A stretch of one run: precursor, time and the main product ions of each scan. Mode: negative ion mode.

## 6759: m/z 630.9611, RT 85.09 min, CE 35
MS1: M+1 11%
data <- data.frame(mz = c(281.0291, 369.0281, 381.4651, 431.1474, 584.3344, 585.2733, 594.1685, 595.4771, 612.0401, 613.0388),
  RelativeIntensity = c(42, 40, 31, 35, 30, 38, 28, 45, 100, 77))

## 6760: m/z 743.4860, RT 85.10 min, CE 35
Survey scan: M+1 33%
data <- data.frame(mz = c(256.3219, 279.1852, 415.1537, 507.4441, 508.3115, 509.3161, 681.0142, 699.0449, 701.1751, 727.0344),
  RelativeIntensity = c(3, 8, 3, 22, 47, 30, 100, 3, 4, 3))

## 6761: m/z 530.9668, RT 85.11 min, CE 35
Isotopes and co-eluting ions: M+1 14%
data <- data.frame(mz = c(269.0049, 281.1119, 331.2330, 381.0880, 429.1790, 471.0378, 484.1457, 485.0410, 495.4821, 513.3721),
  RelativeIntensity = c(43, 100, 43, 82, 29, 40, 39, 59, 29, 42))

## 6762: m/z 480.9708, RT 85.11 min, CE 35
data <- data.frame(mz = c(281.1718, 331.1589, 374.9527, 419.5004, 434.4913, 435.4905, 436.4312, 462.4366, 463.2726, 464.5596),
  RelativeIntensity = c(64, 50, 40, 44, 44, 44, 40, 49, 100, 40))

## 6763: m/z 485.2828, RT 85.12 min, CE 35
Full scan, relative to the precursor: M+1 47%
data <- data.frame(mz = c(280.2536, 281.2128, 422.3690, 428.2472, 429.3983, 430.3686, 440.2526, 469.1565, 470.2335, 471.3327),
  RelativeIntensity = c(24, 23, 63, 23, 19, 32, 23, 25, 100, 66))

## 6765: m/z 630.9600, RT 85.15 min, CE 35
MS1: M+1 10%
data <- data.frame(mz = c(281.0486, 319.2250, 430.9965, 550.1505, 570.6772, 584.2650, 586.3764, 587.2284, 594.3666, 612.3423),
  RelativeIntensity = c(64, 23, 19, 19, 24, 55, 27, 22, 24, 100))

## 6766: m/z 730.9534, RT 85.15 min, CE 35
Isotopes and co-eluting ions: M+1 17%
data <- data.frame(mz = c(219.0473, 279.1252, 280.9955, 369.1829, 416.1921, 684.1437, 696.6202, 707.7296, 710.9750, 713.4321),
  RelativeIntensity = c(45, 41, 100, 38, 41, 41, 41, 39, 57, 46))

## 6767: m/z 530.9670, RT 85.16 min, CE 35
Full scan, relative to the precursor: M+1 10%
data <- data.frame(mz = c(219.1239, 281.0170, 331.0915, 380.9644, 434.2648, 486.0689, 494.2489, 502.0739, 502.8480, 512.1003),
  RelativeIntensity = c(25, 100, 61, 31, 68, 25, 31, 27, 26, 43))

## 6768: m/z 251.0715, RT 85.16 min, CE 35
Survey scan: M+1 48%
data <- data.frame(mz = c(123.0658, 127.0709, 149.0163, 195.0946, 209.0709, 210.1613, 215.9683, 223.0980, 232.9714, 235.0298),
  RelativeIntensity = c(26, 8, 11, 19, 38, 18, 10, 71, 100, 17))

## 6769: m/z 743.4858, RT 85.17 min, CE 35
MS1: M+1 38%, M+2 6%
data <- data.frame(mz = c(277.9705, 279.2876, 413.2236, 507.2266, 508.3049, 509.4207, 641.0472, 680.9810, 712.0035, 727.0466),
  RelativeIntensity = c(6, 9, 4, 17, 32, 23, 4, 100, 5, 4))

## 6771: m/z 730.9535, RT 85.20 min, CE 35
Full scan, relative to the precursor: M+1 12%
data <- data.frame(mz = c(280.9785, 319.2207, 331.1793, 454.7706, 480.9766, 670.1737, 695.9431, 711.1051, 712.3751, 713.6362),
  RelativeIntensity = c(85, 47, 58, 45, 62, 59, 68, 73, 100, 52))

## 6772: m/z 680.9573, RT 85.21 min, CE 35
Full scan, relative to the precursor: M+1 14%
data <- data.frame(mz = c(280.9930, 331.1845, 381.0153, 583.1120, 591.4185, 603.2137, 617.3848, 634.2856, 661.1522, 662.4652),
  RelativeIntensity = c(44, 98, 35, 38, 29, 100, 33, 36, 44, 96))

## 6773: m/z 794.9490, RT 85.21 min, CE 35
data <- data.frame(mz = c(422.1692, 661.7988, 730.9858, 746.6051, 748.1370, 748.7452, 750.8613, 759.4173, 774.9997, 777.4879),
  RelativeIntensity = c(2, 2, 100, 2, 6, 16, 2, 2, 3, 1))

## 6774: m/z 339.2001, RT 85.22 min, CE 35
data <- data.frame(mz = c(183.0586, 184.0614, 197.0748, 225.0482, 268.9873, 271.1598, 277.2463, 295.2696, 321.3134, 323.3981),
  RelativeIntensity = c(100, 19, 7, 7, 5, 7, 5, 66, 60, 15))

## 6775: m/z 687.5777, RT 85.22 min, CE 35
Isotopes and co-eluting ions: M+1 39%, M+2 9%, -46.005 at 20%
data <- data.frame(mz = c(471.2240, 483.2657, 559.3088, 613.8432, 627.3133, 641.6326, 651.4257, 667.0609, 668.8282, 678.9798),
  RelativeIntensity = c(4, 4, 4, 5, 7, 100, 7, 8, 13, 6))

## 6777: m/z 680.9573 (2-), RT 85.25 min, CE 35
data <- data.frame(mz = c(279.2102, 281.0097, 319.2660, 502.1773, 515.3423, 550.7360, 617.1839, 622.8904, 634.6266, 671.0089),
  RelativeIntensity = c(79, 93, 68, 90, 57, 64, 100, 60, 74, 68))

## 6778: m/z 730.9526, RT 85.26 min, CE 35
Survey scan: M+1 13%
data <- data.frame(mz = c(281.1431, 331.0872, 381.1038, 445.1555, 481.1906, 600.2101, 684.8697, 692.2769, 713.4357, 722.3126),
  RelativeIntensity = c(100, 26, 49, 39, 66, 23, 30, 27, 66, 80))

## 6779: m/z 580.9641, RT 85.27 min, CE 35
data <- data.frame(mz = c(331.0898, 380.9259, 503.3087, 536.5268, 541.2341, 560.4962, 561.5167, 562.8438, 563.7006, 574.8173),
  RelativeIntensity = c(89, 47, 38, 30, 28, 38, 43, 100, 50, 31))

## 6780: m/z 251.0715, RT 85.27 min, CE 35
data <- data.frame(mz = c(134.1795, 169.1847, 174.1184, 183.2101, 189.2390, 206.2417, 207.1601, 222.0822, 223.1783, 233.1879),
  RelativeIntensity = c(29, 22, 32, 24, 22, 67, 100, 93, 43, 39))

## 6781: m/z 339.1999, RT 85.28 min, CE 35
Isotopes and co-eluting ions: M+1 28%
data <- data.frame(mz = c(182.9818, 184.0214, 197.0098, 271.1043, 275.1957, 277.0459, 295.2134, 321.2060, 322.3269, 323.2275),
  RelativeIntensity = c(100, 16, 6, 6, 8, 8, 53, 75, 6, 9))

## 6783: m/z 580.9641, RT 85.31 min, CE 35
data <- data.frame(mz = c(281.0821, 331.0051, 381.2048, 431.2091, 512.2202, 519.0053, 537.5344, 561.1689, 562.5249, 563.5668),
  RelativeIntensity = c(100, 40, 74, 51, 35, 46, 48, 35, 35, 58))

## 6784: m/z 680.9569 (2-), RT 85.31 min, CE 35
data <- data.frame(mz = c(330.9937, 381.1378, 481.1172, 581.7531, 617.1512, 621.0770, 644.4797, 660.9957, 662.0815, 663.0063),
  RelativeIntensity = c(62, 61, 97, 42, 56, 49, 38, 100, 79, 55))

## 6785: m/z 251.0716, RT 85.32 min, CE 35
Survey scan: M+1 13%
data <- data.frame(mz = c(120.8357, 167.2126, 186.8008, 189.2405, 195.1308, 207.0800, 208.0729, 209.1745, 223.1897, 231.1969),
  RelativeIntensity = c(22, 15, 17, 57, 46, 84, 39, 36, 100, 40))

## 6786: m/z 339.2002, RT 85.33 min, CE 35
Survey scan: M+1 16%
data <- data.frame(mz = c(169.9998, 183.0380, 184.0726, 212.2031, 275.1671, 279.2562, 281.1325, 295.2715, 321.3617, 323.3105),
  RelativeIntensity = c(7, 100, 8, 6, 6, 7, 4, 42, 61, 13))

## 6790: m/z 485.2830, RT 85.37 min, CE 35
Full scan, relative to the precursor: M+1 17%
data <- data.frame(mz = c(280.0789, 281.1638, 421.3982, 422.3859, 428.2998, 429.2635, 455.2060, 469.3086, 470.2835, 471.3340),
  RelativeIntensity = c(38, 11, 49, 21, 22, 36, 12, 100, 65, 18))

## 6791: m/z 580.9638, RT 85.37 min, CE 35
data <- data.frame(mz = c(281.0067, 331.0908, 381.1248, 410.3560, 534.1321, 534.7897, 537.4312, 547.4860, 562.7189, 563.4379),
  RelativeIntensity = c(100, 62, 50, 40, 33, 30, 69, 31, 26, 65))

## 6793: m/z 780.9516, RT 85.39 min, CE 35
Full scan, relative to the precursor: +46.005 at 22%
data <- data.frame(mz = c(394.2258, 481.2349, 580.1979, 608.4977, 708.1284, 711.8112, 720.6330, 734.5640, 737.5541, 762.4548),
  RelativeIntensity = c(67, 96, 57, 66, 63, 61, 89, 100, 43, 80))

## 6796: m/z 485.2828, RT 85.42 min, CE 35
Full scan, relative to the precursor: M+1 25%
data <- data.frame(mz = c(280.2209, 421.3953, 427.2071, 428.4874, 429.3976, 430.3430, 467.3792, 469.3578, 470.3338, 471.3600),
  RelativeIntensity = c(60, 61, 9, 21, 39, 10, 13, 100, 63, 12))

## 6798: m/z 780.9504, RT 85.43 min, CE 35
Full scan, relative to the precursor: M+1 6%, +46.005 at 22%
data <- data.frame(mz = c(280.9995, 318.9591, 531.1669, 552.8049, 602.2408, 632.1354, 676.8802, 736.4520, 758.9019, 769.9469),
  RelativeIntensity = c(100, 52, 79, 47, 86, 64, 58, 75, 57, 86))

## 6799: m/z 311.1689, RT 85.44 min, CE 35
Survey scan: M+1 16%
data <- data.frame(mz = c(183.0558, 184.0649, 239.2709, 247.1969, 249.2138, 254.8434, 265.2528, 267.3013, 269.2594, 293.2313),
  RelativeIntensity = c(84, 15, 8, 11, 22, 5, 6, 28, 6, 100))

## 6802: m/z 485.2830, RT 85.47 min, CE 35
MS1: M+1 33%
data <- data.frame(mz = c(280.2031, 421.4398, 422.3797, 428.2402, 429.3195, 441.2508, 467.4599, 469.3294, 470.3062, 471.3625),
  RelativeIntensity = c(35, 41, 11, 17, 29, 9, 12, 100, 52, 8))

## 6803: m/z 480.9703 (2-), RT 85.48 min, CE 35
data <- data.frame(mz = c(169.0540, 281.1446, 330.9632, 419.3996, 434.5351, 436.1800, 437.3849, 445.3817, 462.2361, 463.5205),
  RelativeIntensity = c(24, 41, 31, 37, 24, 22, 87, 28, 35, 100))

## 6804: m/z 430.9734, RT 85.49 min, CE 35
data <- data.frame(mz = c(168.8929, 261.3181, 281.0646, 330.0582, 384.0231, 385.1580, 387.4356, 389.1944, 412.3367, 413.2186),
  RelativeIntensity = c(16, 11, 43, 11, 12, 15, 48, 12, 100, 32))

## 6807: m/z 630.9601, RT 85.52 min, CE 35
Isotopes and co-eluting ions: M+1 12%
data <- data.frame(mz = c(281.0072, 301.3200, 331.0150, 431.1216, 561.9885, 571.1727, 585.1556, 589.1427, 612.3641, 613.4806),
  RelativeIntensity = c(100, 54, 61, 81, 59, 57, 48, 45, 93, 51))

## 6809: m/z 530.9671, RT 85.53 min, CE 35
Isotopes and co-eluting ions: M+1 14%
data <- data.frame(mz = c(218.9911, 281.1766, 331.0270, 434.4099, 471.5178, 484.5377, 487.5792, 511.3665, 512.7984, 513.4301),
  RelativeIntensity = c(26, 81, 100, 50, 29, 29, 31, 29, 26, 43))

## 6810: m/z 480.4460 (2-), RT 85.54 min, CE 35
data <- data.frame(mz = c(281.0896, 282.4487, 419.4450, 421.5507, 434.3474, 436.3635, 437.3498, 462.4739, 463.0928, 464.4924),
  RelativeIntensity = c(69, 34, 43, 33, 42, 84, 100, 42, 82, 34))

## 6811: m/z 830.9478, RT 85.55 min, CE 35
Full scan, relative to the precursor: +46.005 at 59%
data <- data.frame(mz = c(297.0301, 331.0731, 391.3731, 534.8694, 553.2575, 701.0474, 770.4534, 787.3152, 792.2486, 794.2808),
  RelativeIntensity = c(29, 33, 37, 32, 100, 38, 55, 28, 36, 40))

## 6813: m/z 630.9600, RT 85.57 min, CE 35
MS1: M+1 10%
data <- data.frame(mz = c(280.9850, 330.7814, 359.3060, 368.9805, 374.0691, 381.1862, 584.2363, 586.4949, 612.5568, 613.4802),
  RelativeIntensity = c(67, 43, 48, 61, 39, 100, 73, 57, 38, 62))

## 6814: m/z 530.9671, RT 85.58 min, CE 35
data <- data.frame(mz = c(218.9654, 280.9949, 331.0245, 381.1229, 416.3402, 443.2374, 487.3500, 511.9659, 513.0678, 513.8442),
  RelativeIntensity = c(25, 82, 94, 20, 27, 33, 26, 75, 100, 18))

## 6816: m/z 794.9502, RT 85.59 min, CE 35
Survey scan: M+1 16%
data <- data.frame(mz = c(495.2825, 538.4406, 560.3026, 606.4792, 720.3104, 731.0009, 734.5933, 748.5046, 775.1369, 777.1304),
  RelativeIntensity = c(3, 3, 2, 2, 1, 100, 2, 15, 4, 3))

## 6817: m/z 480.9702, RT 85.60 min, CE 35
data <- data.frame(mz = c(169.0433, 245.2010, 281.0105, 331.0188, 419.3479, 423.3760, 436.4597, 437.3831, 463.3551, 464.3511),
  RelativeIntensity = c(33, 50, 100, 55, 65, 26, 42, 63, 92, 34))

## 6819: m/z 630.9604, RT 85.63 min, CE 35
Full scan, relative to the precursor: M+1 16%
data <- data.frame(mz = c(280.9835, 297.2360, 331.1356, 369.1629, 381.0145, 431.0898, 584.3954, 597.3020, 612.3375, 613.1939),
  RelativeIntensity = c(82, 52, 100, 39, 49, 53, 64, 37, 26, 29))

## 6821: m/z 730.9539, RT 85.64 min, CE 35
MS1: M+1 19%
data <- data.frame(mz = c(281.1534, 331.0628, 381.0582, 519.1271, 530.9962, 581.0358, 660.9124, 667.0965, 685.5925, 695.3193),
  RelativeIntensity = c(100, 56, 76, 67, 77, 84, 91, 76, 60, 63))

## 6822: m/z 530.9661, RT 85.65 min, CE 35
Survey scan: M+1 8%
data <- data.frame(mz = c(219.0715, 269.0496, 281.1402, 331.0012, 473.3597, 480.6693, 491.1533, 503.2835, 511.0189, 513.1641),
  RelativeIntensity = c(22, 41, 100, 98, 40, 21, 23, 21, 61, 65))

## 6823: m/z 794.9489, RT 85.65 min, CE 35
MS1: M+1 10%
data <- data.frame(mz = c(421.1250, 464.1125, 538.1737, 710.0684, 731.0342, 748.4399, 750.7924, 759.4511, 775.1329, 777.2555),
  RelativeIntensity = c(2, 2, 6, 2, 100, 16, 3, 3, 5, 2))

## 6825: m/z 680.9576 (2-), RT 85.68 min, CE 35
data <- data.frame(mz = c(281.0301, 331.1234, 381.2172, 431.0118, 480.8602, 533.6783, 543.3238, 576.9471, 630.0580, 634.0923),
  RelativeIntensity = c(42, 27, 57, 72, 100, 37, 30, 34, 70, 73))

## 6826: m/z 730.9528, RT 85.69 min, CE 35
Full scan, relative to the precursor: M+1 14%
data <- data.frame(mz = c(268.9762, 331.2326, 481.2430, 581.0082, 588.5797, 660.4263, 662.1254, 684.0435, 694.5332, 711.9814),
  RelativeIntensity = c(41, 100, 46, 47, 42, 57, 47, 49, 82, 91))

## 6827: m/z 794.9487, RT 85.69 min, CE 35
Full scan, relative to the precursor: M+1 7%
data <- data.frame(mz = c(463.8716, 465.3807, 539.8796, 683.3080, 730.9638, 748.5414, 758.8575, 774.9854, 776.9866, 787.5851),
  RelativeIntensity = c(2, 2, 4, 2, 100, 43, 2, 6, 2, 2))

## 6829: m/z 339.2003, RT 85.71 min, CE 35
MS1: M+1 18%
data <- data.frame(mz = c(182.9858, 184.0381, 196.9443, 198.1275, 211.7836, 271.3367, 277.3169, 279.3020, 319.2460, 321.2707),
  RelativeIntensity = c(100, 16, 4, 4, 4, 5, 8, 9, 4, 77))

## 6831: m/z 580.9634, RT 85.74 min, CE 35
data <- data.frame(mz = c(281.1738, 319.0184, 331.0358, 381.1254, 519.4623, 521.3621, 535.1003, 536.2165, 562.6743, 563.4498),
  RelativeIntensity = c(100, 38, 55, 83, 37, 69, 62, 48, 50, 69))

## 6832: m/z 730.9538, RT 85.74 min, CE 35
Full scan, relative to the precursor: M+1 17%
data <- data.frame(mz = c(281.0509, 381.0028, 481.0855, 531.1905, 572.0767, 627.2781, 684.3652, 685.2361, 713.1448, 727.3996),
  RelativeIntensity = c(58, 100, 55, 29, 29, 30, 60, 54, 67, 45))

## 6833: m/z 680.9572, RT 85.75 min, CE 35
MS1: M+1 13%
data <- data.frame(mz = c(276.9890, 331.1761, 381.1995, 431.3465, 443.3065, 562.5091, 633.5303, 634.9442, 637.7525, 663.0159),
  RelativeIntensity = c(17, 20, 31, 23, 17, 20, 16, 26, 18, 100))

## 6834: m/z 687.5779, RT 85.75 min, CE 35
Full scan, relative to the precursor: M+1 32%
data <- data.frame(mz = c(568.5138, 591.0757, 618.9852, 624.9417, 625.5562, 627.0087, 641.6254, 651.2697, 667.1339, 669.0860),
  RelativeIntensity = c(10, 8, 4, 7, 5, 5, 100, 13, 11, 10))

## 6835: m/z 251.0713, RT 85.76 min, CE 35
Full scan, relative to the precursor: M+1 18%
data <- data.frame(mz = c(97.0223, 157.0947, 181.0912, 195.1583, 207.0331, 209.1558, 223.1483, 231.0856, 233.1650),
  RelativeIntensity = c(10, 13, 14, 10, 100, 51, 77, 13, 46))

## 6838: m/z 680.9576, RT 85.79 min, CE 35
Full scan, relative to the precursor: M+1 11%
data <- data.frame(mz = c(279.3362, 281.0478, 381.1422, 584.2377, 590.8517, 621.6496, 634.6063, 653.3472, 662.4015, 663.5984),
  RelativeIntensity = c(49, 43, 80, 60, 42, 40, 42, 46, 100, 70))

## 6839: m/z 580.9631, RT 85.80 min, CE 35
data <- data.frame(mz = c(281.0134, 319.0516, 331.0057, 380.9349, 439.4113, 520.2104, 534.2797, 537.2833, 562.3866, 563.3018),
  RelativeIntensity = c(92, 43, 29, 100, 23, 51, 30, 63, 58, 35))

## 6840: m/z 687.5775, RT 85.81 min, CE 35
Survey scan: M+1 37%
data <- data.frame(mz = c(559.2339, 591.1055, 597.4642, 602.5978, 615.1851, 627.3903, 641.6396, 667.4513, 668.9240, 669.8644),
  RelativeIntensity = c(4, 8, 4, 6, 8, 6, 100, 8, 7, 5))

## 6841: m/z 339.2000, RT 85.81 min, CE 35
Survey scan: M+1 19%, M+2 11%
data <- data.frame(mz = c(170.0023, 182.9572, 184.0829, 226.1333, 275.2450, 293.1533, 295.3000, 311.3275, 321.2563, 323.2557),
  RelativeIntensity = c(6, 100, 16, 5, 8, 7, 36, 6, 62, 9))

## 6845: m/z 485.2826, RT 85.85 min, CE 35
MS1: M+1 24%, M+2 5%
data <- data.frame(mz = c(280.1860, 281.2016, 421.4631, 422.4120, 427.6635, 428.4676, 429.4234, 467.1575, 469.3085, 470.2703),
  RelativeIntensity = c(56, 11, 43, 16, 16, 29, 34, 31, 100, 83))

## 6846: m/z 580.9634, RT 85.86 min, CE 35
data <- data.frame(mz = c(280.9527, 318.8355, 331.1135, 380.9874, 510.9214, 533.6425, 535.6144, 537.1018, 562.3392, 563.2355),
  RelativeIntensity = c(46, 45, 48, 60, 25, 37, 83, 41, 36, 100))

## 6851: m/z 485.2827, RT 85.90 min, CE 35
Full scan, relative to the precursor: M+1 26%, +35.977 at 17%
data <- data.frame(mz = c(280.2476, 421.4225, 427.2688, 428.2291, 429.3849, 441.4744, 467.4975, 469.2944, 470.3385, 471.4235),
  RelativeIntensity = c(33, 46, 7, 21, 34, 7, 19, 100, 56, 8))

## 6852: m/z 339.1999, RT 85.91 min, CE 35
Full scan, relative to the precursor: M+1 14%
data <- data.frame(mz = c(169.9954, 183.0271, 183.9707, 197.0343, 212.0739, 271.3212, 275.2623, 295.1977, 321.2930, 323.3683),
  RelativeIntensity = c(4, 100, 15, 4, 4, 3, 10, 49, 58, 13))

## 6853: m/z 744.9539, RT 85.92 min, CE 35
data <- data.frame(mz = c(255.2898, 256.2289, 277.1783, 279.2270, 280.2989, 507.3636, 508.4170, 509.4553, 681.0273, 725.0997),
  RelativeIntensity = c(8, 4, 5, 17, 10, 73, 100, 7, 40, 3))

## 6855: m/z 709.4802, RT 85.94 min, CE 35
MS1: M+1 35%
data <- data.frame(mz = c(279.2504, 280.3502, 447.3288, 448.2141, 683.1478, 691.7579, 692.8216),
  RelativeIntensity = c(100, 27, 10, 5, 1, 2, 2))

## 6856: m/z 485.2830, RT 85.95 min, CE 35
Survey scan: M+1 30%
data <- data.frame(mz = c(280.1915, 421.4699, 422.4616, 427.3333, 428.3315, 429.3091, 455.3751, 467.3289, 469.2835, 470.3922),
  RelativeIntensity = c(56, 47, 11, 11, 24, 30, 18, 18, 100, 52))

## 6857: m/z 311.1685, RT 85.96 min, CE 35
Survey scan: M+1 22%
data <- data.frame(mz = c(169.8635, 183.0531, 184.0651, 185.0599, 197.1425, 239.0389, 269.3062, 283.2742, 291.0300, 293.2568),
  RelativeIntensity = c(10, 100, 27, 6, 8, 5, 6, 9, 8, 90))

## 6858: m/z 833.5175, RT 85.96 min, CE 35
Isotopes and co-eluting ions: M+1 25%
data <- data.frame(mz = c(241.1125, 279.3428, 297.1807, 391.4037, 553.5867, 571.3183, 577.1556, 623.5414, 787.1123, 815.3814),
  RelativeIntensity = c(21, 22, 29, 100, 84, 24, 17, 21, 45, 50))

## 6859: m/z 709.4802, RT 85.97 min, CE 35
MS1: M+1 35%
data <- data.frame(mz = c(267.2438, 279.3190, 280.3229, 281.2868, 447.2267, 448.2523, 458.0029, 567.5503, 664.9815, 693.0566),
  RelativeIntensity = c(6, 100, 75, 13, 8, 8, 6, 5, 12, 19))

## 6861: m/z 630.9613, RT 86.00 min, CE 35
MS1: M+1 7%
data <- data.frame(mz = c(231.2402, 281.0668, 331.0058, 369.1541, 380.9589, 431.0198, 584.8506, 587.2903, 612.0458, 613.1954),
  RelativeIntensity = c(31, 64, 45, 39, 45, 39, 55, 71, 50, 100))

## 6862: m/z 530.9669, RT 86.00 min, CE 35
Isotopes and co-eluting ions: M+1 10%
data <- data.frame(mz = c(281.0909, 331.1447, 380.9958, 434.2854, 471.3090, 483.8812, 487.4308, 494.7064, 512.4033, 513.4284),
  RelativeIntensity = c(85, 100, 31, 46, 28, 30, 25, 35, 54, 40))

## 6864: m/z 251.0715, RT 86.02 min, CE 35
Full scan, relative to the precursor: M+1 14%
data <- data.frame(mz = c(140.9364, 165.0828, 193.8726, 207.2023, 209.1525, 222.1744, 223.0897, 231.0914, 232.9022, 235.1537),
  RelativeIntensity = c(18, 22, 17, 89, 100, 18, 61, 34, 61, 42))

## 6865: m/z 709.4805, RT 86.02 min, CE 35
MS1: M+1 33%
data <- data.frame(mz = c(279.2760, 280.3238, 281.2482, 448.3549, 643.4865, 665.4725, 667.0722, 675.1680, 693.4423, 694.4060),
  RelativeIntensity = c(48, 100, 12, 11, 5, 5, 9, 7, 8, 5))

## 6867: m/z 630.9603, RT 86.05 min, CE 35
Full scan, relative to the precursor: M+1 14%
data <- data.frame(mz = c(281.1180, 331.1475, 369.1199, 381.0452, 431.0571, 531.4842, 584.1124, 586.1702, 595.2580, 612.6637),
  RelativeIntensity = c(38, 95, 24, 75, 85, 23, 33, 36, 34, 100))

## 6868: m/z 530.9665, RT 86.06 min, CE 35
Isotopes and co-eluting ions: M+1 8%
data <- data.frame(mz = c(281.0060, 330.9829, 381.1085, 471.2926, 473.0429, 486.3201, 494.2760, 495.2089, 511.1416, 513.2037),
  RelativeIntensity = c(68, 39, 68, 45, 30, 46, 83, 64, 31, 100))

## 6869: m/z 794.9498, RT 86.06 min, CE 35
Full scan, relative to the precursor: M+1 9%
data <- data.frame(mz = c(444.2391, 537.7839, 538.4703, 679.0142, 730.9276, 748.5270, 750.7964, 758.6260, 775.0399, 776.5449),
  RelativeIntensity = c(2, 6, 5, 2, 100, 27, 2, 2, 7, 3))

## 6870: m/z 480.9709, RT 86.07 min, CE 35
data <- data.frame(mz = c(281.0291, 331.1636, 337.3389, 435.1678, 436.7079, 437.4515, 445.2185, 461.0299, 462.4816, 463.3723),
  RelativeIntensity = c(35, 31, 30, 42, 21, 65, 19, 63, 64, 100))

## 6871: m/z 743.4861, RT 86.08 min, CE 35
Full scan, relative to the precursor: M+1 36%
data <- data.frame(mz = c(257.1635, 278.3237, 280.2626, 415.3991, 507.3945, 508.3096, 509.4175, 681.0209, 707.4839, 725.1158),
  RelativeIntensity = c(3, 6, 4, 4, 19, 32, 24, 100, 3, 3))

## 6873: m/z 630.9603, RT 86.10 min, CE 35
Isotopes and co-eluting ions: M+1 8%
data <- data.frame(mz = c(280.9230, 331.0524, 381.1061, 431.2346, 566.3345, 585.2974, 586.9938, 594.8270, 612.0491, 613.3629),
  RelativeIntensity = c(82, 100, 51, 66, 51, 80, 70, 47, 81, 52))

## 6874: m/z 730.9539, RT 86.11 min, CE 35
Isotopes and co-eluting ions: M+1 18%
data <- data.frame(mz = c(281.2088, 319.0813, 331.2169, 381.1347, 431.0755, 480.8467, 667.4355, 683.7470, 686.5524, 710.5350),
  RelativeIntensity = c(54, 36, 27, 100, 90, 46, 34, 46, 39, 36))

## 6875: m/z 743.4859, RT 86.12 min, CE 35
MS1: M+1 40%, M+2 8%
data <- data.frame(mz = c(279.3306, 413.1929, 414.1088, 417.3801, 501.3970, 507.3329, 508.3733, 509.4136, 647.4167, 681.0374),
  RelativeIntensity = c(6, 3, 3, 3, 3, 22, 39, 39, 2, 100))

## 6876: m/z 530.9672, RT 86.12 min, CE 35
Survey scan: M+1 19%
data <- data.frame(mz = c(280.8448, 331.2814, 344.0787, 471.1309, 479.0384, 485.9664, 494.0172, 495.5148, 512.4083, 513.2601),
  RelativeIntensity = c(77, 90, 57, 84, 46, 63, 100, 46, 99, 57))

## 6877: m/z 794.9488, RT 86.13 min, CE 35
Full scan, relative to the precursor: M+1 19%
data <- data.frame(mz = c(464.1737, 537.8436, 650.8981, 727.3593, 730.9666, 748.5586, 750.5337, 757.0630, 775.0397, 776.4876),
  RelativeIntensity = c(3, 7, 3, 4, 100, 17, 2, 3, 3, 3))

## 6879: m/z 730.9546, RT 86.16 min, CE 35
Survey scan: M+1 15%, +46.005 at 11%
data <- data.frame(mz = c(219.0266, 281.0059, 323.2365, 331.0816, 368.1928, 442.3414, 507.5959, 601.8222, 603.3776, 712.3157),
  RelativeIntensity = c(27, 100, 36, 54, 47, 33, 28, 26, 28, 63))

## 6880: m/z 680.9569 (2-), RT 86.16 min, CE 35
data <- data.frame(mz = c(250.6440, 331.0386, 369.0571, 431.1141, 481.1776, 601.0569, 634.0821, 636.3350, 648.3640, 662.9390),
  RelativeIntensity = c(28, 33, 22, 25, 76, 29, 40, 38, 20, 100))

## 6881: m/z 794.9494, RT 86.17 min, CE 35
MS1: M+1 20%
data <- data.frame(mz = c(464.2482, 537.5389, 538.3589, 730.9448, 748.6222, 750.2626, 751.0513, 755.3578, 758.5115, 774.9993),
  RelativeIntensity = c(4, 3, 4, 100, 31, 6, 6, 2, 3, 3))

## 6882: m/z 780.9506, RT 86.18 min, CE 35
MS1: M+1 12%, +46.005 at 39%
data <- data.frame(mz = c(318.9480, 402.4162, 530.8705, 654.3962, 722.3262, 735.4794, 737.2189, 744.4862, 761.2045, 762.3362),
  RelativeIntensity = c(37, 38, 42, 41, 49, 49, 38, 38, 35, 100))

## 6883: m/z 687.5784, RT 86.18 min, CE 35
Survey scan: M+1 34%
data <- data.frame(mz = c(355.0428, 574.9630, 587.1959, 627.2067, 635.2411, 641.6931, 643.4863, 653.2909, 667.2471, 669.2263),
  RelativeIntensity = c(6, 6, 6, 6, 5, 100, 6, 5, 5, 24))

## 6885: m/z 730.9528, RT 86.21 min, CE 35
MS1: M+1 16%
data <- data.frame(mz = c(281.0858, 330.9756, 414.9989, 419.0206, 430.9745, 662.7489, 669.3235, 684.2161, 710.6136, 712.5598),
  RelativeIntensity = c(47, 75, 34, 80, 100, 38, 51, 48, 44, 87))

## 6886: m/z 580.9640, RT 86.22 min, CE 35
data <- data.frame(mz = c(281.0406, 330.9916, 427.2603, 431.2321, 534.9589, 536.1136, 537.4852, 562.1483, 562.8411, 563.4445),
  RelativeIntensity = c(100, 32, 29, 26, 48, 37, 47, 58, 31, 91))

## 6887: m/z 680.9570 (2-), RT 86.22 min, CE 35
data <- data.frame(mz = c(280.8809, 331.2275, 381.0864, 423.3041, 637.2686, 642.5884, 651.5535, 660.9742, 663.0241, 663.8279),
  RelativeIntensity = c(100, 21, 48, 22, 62, 29, 21, 23, 55, 35))

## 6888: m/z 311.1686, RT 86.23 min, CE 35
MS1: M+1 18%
data <- data.frame(mz = c(183.0211, 184.0272, 185.0182, 197.1564, 239.0673, 247.2385, 249.2969, 251.2149, 267.2159, 293.2302),
  RelativeIntensity = c(84, 58, 5, 11, 8, 6, 26, 8, 66, 100))

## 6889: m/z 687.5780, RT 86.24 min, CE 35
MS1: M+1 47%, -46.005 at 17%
data <- data.frame(mz = c(315.3555, 454.0913, 564.0944, 618.9079, 641.6514, 644.0616, 651.2388, 656.4887, 667.2827, 668.5449),
  RelativeIntensity = c(6, 7, 7, 6, 100, 6, 17, 7, 6, 13))

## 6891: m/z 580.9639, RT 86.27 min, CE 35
data <- data.frame(mz = c(280.9373, 331.0495, 381.0836, 519.4962, 521.3614, 522.5980, 536.5468, 549.3772, 562.6580, 563.6017),
  RelativeIntensity = c(100, 44, 56, 49, 60, 33, 27, 25, 62, 49))

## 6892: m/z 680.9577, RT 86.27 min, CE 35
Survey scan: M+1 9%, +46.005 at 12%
data <- data.frame(mz = c(275.2878, 331.1995, 381.2494, 567.6474, 593.1429, 617.2585, 636.9529, 644.4737, 661.3874, 663.1499),
  RelativeIntensity = c(50, 100, 37, 56, 42, 56, 48, 39, 40, 78))

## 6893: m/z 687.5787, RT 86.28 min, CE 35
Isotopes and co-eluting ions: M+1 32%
data <- data.frame(mz = c(255.2751, 281.2610, 415.6837, 485.1738, 522.8033, 607.3863, 609.2958, 641.7026, 651.4261, 669.3190),
  RelativeIntensity = c(8, 27, 7, 12, 7, 12, 6, 100, 12, 36))

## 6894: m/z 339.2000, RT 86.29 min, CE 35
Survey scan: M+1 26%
data <- data.frame(mz = c(183.0179, 184.1344, 197.0078, 225.0528, 271.1545, 275.3066, 279.1150, 295.3034, 321.3170, 323.2786),
  RelativeIntensity = c(100, 11, 5, 4, 4, 6, 5, 25, 59, 4))

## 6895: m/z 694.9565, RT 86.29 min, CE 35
data <- data.frame(mz = c(279.1817, 415.0856, 466.2422, 631.0099, 634.6058, 635.5380, 651.0982, 667.0037, 675.0081, 676.3631),
  RelativeIntensity = c(6, 4, 2, 100, 1, 3, 3, 2, 4, 8))

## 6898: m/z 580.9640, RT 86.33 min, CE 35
data <- data.frame(mz = c(281.1185, 330.8585, 381.0334, 517.7016, 534.3276, 536.3945, 537.3986, 559.2149, 562.6337, 563.3218),
  RelativeIntensity = c(83, 38, 32, 31, 82, 53, 31, 45, 100, 35))

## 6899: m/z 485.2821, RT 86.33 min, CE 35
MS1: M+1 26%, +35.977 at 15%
data <- data.frame(mz = c(280.1587, 421.3596, 422.4461, 428.2520, 429.3199, 439.2434, 455.4044, 467.2950, 469.2753, 470.3948),
  RelativeIntensity = c(49, 44, 11, 27, 29, 13, 13, 31, 100, 61))

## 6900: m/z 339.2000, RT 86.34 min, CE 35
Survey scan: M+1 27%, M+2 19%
data <- data.frame(mz = c(170.0267, 182.9559, 184.1088, 225.1722, 239.0312, 265.0941, 275.2991, 281.0909, 295.3609, 321.3074),
  RelativeIntensity = c(4, 100, 16, 4, 5, 3, 10, 3, 34, 71))

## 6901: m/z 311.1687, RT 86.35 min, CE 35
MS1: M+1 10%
data <- data.frame(mz = c(169.9575, 182.9450, 184.0193, 196.9704, 225.1686, 247.1927, 249.1904, 267.2810, 269.2265, 293.3048),
  RelativeIntensity = c(7, 80, 75, 9, 7, 6, 13, 38, 6, 100))

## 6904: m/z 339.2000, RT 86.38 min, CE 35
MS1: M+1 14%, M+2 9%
data <- data.frame(mz = c(169.7945, 183.0331, 184.0967, 197.0816, 239.1246, 275.2793, 281.0711, 295.2049, 321.2188, 323.2928),
  RelativeIntensity = c(6, 100, 13, 5, 9, 10, 6, 39, 70, 11))

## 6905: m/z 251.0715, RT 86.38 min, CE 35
data <- data.frame(mz = c(97.0809, 149.1691, 157.0152, 163.0175, 166.9810, 205.0236, 206.8491, 209.1566, 223.2674, 233.2473),
  RelativeIntensity = c(12, 11, 15, 21, 18, 28, 32, 36, 55, 100))

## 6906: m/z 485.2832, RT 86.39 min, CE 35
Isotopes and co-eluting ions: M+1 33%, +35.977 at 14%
data <- data.frame(mz = c(280.1282, 421.4829, 422.5175, 427.3697, 428.4375, 429.3791, 466.5000, 467.4277, 469.2964, 470.4066),
  RelativeIntensity = c(54, 49, 16, 13, 27, 44, 15, 18, 100, 62))

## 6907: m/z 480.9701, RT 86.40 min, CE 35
data <- data.frame(mz = c(281.0186, 331.0967, 419.3225, 421.2533, 435.4098, 437.4561, 445.4410, 462.3857, 463.5295, 464.2978),
  RelativeIntensity = c(40, 43, 38, 37, 39, 39, 48, 62, 100, 28))

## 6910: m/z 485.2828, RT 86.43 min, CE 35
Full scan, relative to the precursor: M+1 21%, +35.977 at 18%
data <- data.frame(mz = c(280.1515, 281.2815, 421.4328, 427.3850, 428.3253, 429.2861, 467.4813, 469.3663, 470.3929, 471.3656),
  RelativeIntensity = c(51, 14, 39, 7, 22, 40, 17, 100, 62, 7))

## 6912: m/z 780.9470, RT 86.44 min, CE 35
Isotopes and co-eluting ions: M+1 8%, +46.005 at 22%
data <- data.frame(mz = c(281.1763, 554.1874, 589.1889, 602.7561, 638.3066, 714.8889, 717.5454, 734.5291, 762.4452, 763.7961),
  RelativeIntensity = c(85, 61, 78, 96, 100, 88, 73, 56, 93, 77))

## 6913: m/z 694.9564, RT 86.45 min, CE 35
data <- data.frame(mz = c(415.3378, 424.1725, 433.4442, 530.3168, 631.0214, 635.8401, 648.5613, 675.1442, 676.4032, 677.3900),
  RelativeIntensity = c(2, 2, 2, 2, 100, 3, 3, 5, 3, 4))

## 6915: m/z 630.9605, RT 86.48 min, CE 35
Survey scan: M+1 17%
data <- data.frame(mz = c(281.0247, 331.0535, 369.0646, 381.0437, 431.2224, 551.3696, 571.2808, 586.8131, 612.2630, 613.1248),
  RelativeIntensity = c(79, 37, 51, 100, 46, 42, 46, 35, 36, 77))

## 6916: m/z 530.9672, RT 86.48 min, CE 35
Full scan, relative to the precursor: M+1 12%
data <- data.frame(mz = c(219.2070, 280.9232, 331.0664, 380.9411, 389.8978, 415.2346, 485.1852, 486.3914, 487.3752, 512.4413),
  RelativeIntensity = c(26, 58, 100, 36, 27, 31, 33, 48, 32, 89))

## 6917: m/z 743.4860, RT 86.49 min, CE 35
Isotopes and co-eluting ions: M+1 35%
data <- data.frame(mz = c(256.2946, 277.3285, 279.3483, 507.3479, 508.3121, 509.2853, 680.9438, 700.8851, 724.9482, 727.2343),
  RelativeIntensity = c(3, 6, 4, 19, 37, 26, 100, 3, 4, 5))

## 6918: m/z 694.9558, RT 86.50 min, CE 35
data <- data.frame(mz = c(279.0541, 518.8245, 629.2189, 631.0662, 648.5224, 650.2355, 658.1915, 665.2547, 675.1712, 677.4877),
  RelativeIntensity = c(3, 3, 3, 100, 6, 3, 3, 2, 3, 2))

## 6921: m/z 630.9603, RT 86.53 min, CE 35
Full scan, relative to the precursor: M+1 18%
data <- data.frame(mz = c(281.0473, 331.0533, 369.0265, 381.1475, 414.0647, 430.9047, 481.2833, 610.9377, 612.5701, 613.3454),
  RelativeIntensity = c(63, 100, 34, 68, 20, 39, 25, 23, 24, 26))

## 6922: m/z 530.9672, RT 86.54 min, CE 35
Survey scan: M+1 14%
data <- data.frame(mz = c(281.0043, 287.2952, 331.1392, 381.0667, 463.3261, 469.3430, 484.4661, 487.1516, 511.0338, 512.5175),
  RelativeIntensity = c(67, 26, 100, 60, 56, 45, 64, 29, 30, 67))

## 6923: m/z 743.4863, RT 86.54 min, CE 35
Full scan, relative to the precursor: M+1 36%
data <- data.frame(mz = c(278.2150, 279.2527, 484.6666, 507.2000, 508.3051, 509.4702, 649.3903, 681.0421, 699.2755, 726.0587),
  RelativeIntensity = c(4, 7, 3, 16, 36, 29, 4, 100, 4, 3))

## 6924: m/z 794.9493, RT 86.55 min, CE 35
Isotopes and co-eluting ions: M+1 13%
data <- data.frame(mz = c(311.3228, 537.4007, 538.5415, 542.7827, 731.0381, 747.8456, 748.5753, 750.7985, 775.1390, 776.5144),
  RelativeIntensity = c(2, 5, 3, 1, 100, 3, 15, 5, 3, 2))

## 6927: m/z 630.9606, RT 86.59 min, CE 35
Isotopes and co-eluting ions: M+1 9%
data <- data.frame(mz = c(199.0143, 218.7967, 281.0878, 319.0420, 331.1193, 381.0455, 431.0293, 584.5516, 587.5929, 612.4133),
  RelativeIntensity = c(19, 40, 50, 46, 100, 66, 63, 63, 18, 27))

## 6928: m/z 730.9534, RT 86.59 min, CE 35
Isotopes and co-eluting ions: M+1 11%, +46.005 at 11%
data <- data.frame(mz = c(219.0621, 281.0206, 380.9811, 399.0796, 469.1503, 481.2906, 530.9556, 684.5544, 686.6702, 712.4753),
  RelativeIntensity = c(72, 74, 39, 38, 41, 38, 100, 61, 49, 82))

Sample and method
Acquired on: LTQ-FT (Thermo Fisher Scientific)
Sample: blank or medium control
Title: LC-MS analysis of parsley
